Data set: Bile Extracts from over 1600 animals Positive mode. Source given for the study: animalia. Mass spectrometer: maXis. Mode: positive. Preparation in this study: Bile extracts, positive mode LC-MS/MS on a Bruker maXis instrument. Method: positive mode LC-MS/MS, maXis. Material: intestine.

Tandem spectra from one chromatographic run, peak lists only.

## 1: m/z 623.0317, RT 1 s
strong (>30%): 477.989 540.005 558.014 623.030
medium (5-30%): 287.947 289.944 329.957 331.949 351.957 353.953 393.971 395.964 413.978 415.974 455.984 457.982 475.993 478.975 541.008
weak (<5%): 125.991 204.970 269.936 333.949 352.940 373.965 559.019

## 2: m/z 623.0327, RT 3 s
strong (>30%): 477.990 540.006 558.016 623.033
medium (5-30%): 125.990 289.944 291.942 331.952 351.965 393.968 395.964 413.974 415.974 455.986 457.982 475.990 478.992 541.009
weak (<5%): 287.949 290.927 329.958 559.011

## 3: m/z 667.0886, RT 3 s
strong (>30%): 622.024
medium (5-30%): 540.014 621.879 622.951 623.032
weak (<5%): 125.988 393.976 558.012 624.013

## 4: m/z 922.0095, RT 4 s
strong (>30%): 922.008
medium (5-30%): 789.995
weak (<5%): 301.207 566.972 677.976

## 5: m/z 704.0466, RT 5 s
strong (>30%): 644.019
medium (5-30%): 512.979 602.013 644.924 645.022 685.888 685.964

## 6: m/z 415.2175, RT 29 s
strong (>30%): 245.112
medium (5-30%): 114.066 120.079 127.086 129.102 130.048 133.059 136.073 143.113 154.058 166.004 167.090 168.084 173.128 175.114 211.109 211.136 215.137 244.167 246.120 316.143
weak (<5%): 116.068 124.073 141.090 162.063 172.065 186.128 187.113 187.145 197.125 198.091 202.082 230.159 242.096 247.114 261.125

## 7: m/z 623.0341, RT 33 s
strong (>30%): 477.991 540.007 558.017 623.031
medium (5-30%): 125.990 289.940 291.931 331.952 333.949 351.959 393.970 395.963 413.976 414.973 415.974 455.986 457.989 475.989 541.009 559.025
weak (<5%): 287.949 309.952 349.967 353.954 478.987

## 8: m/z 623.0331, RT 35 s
strong (>30%): 477.990 540.004 558.020 623.031
medium (5-30%): 289.942 291.940 329.957 331.953 351.961 353.947 373.967 393.970 411.980 413.978 415.972 455.985 457.981 475.996 478.974 478.995 541.010
weak (<5%): 204.976 352.947 559.004

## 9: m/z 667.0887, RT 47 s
strong (>30%): 622.034
medium (5-30%): 129.102 540.009 621.856 621.904 621.953 623.030
weak (<5%): 204.097

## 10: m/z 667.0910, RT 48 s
strong (>30%): 622.027
medium (5-30%): 540.009 558.022 623.038
weak (<5%): 244.118

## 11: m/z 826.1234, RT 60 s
strong (>30%): 188.070 622.027
medium (5-30%): 188.037 189.074 205.093 621.926 623.022 623.051
weak (<5%): 146.056

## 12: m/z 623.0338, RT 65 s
strong (>30%): 477.989 540.006 558.018 623.033
medium (5-30%): 125.990 287.945 289.942 329.957 331.952 351.960 353.955 393.971 413.975 415.971 455.988 457.988 475.994 478.988 541.008
weak (<5%): 204.973 290.925 311.945 349.965 391.975
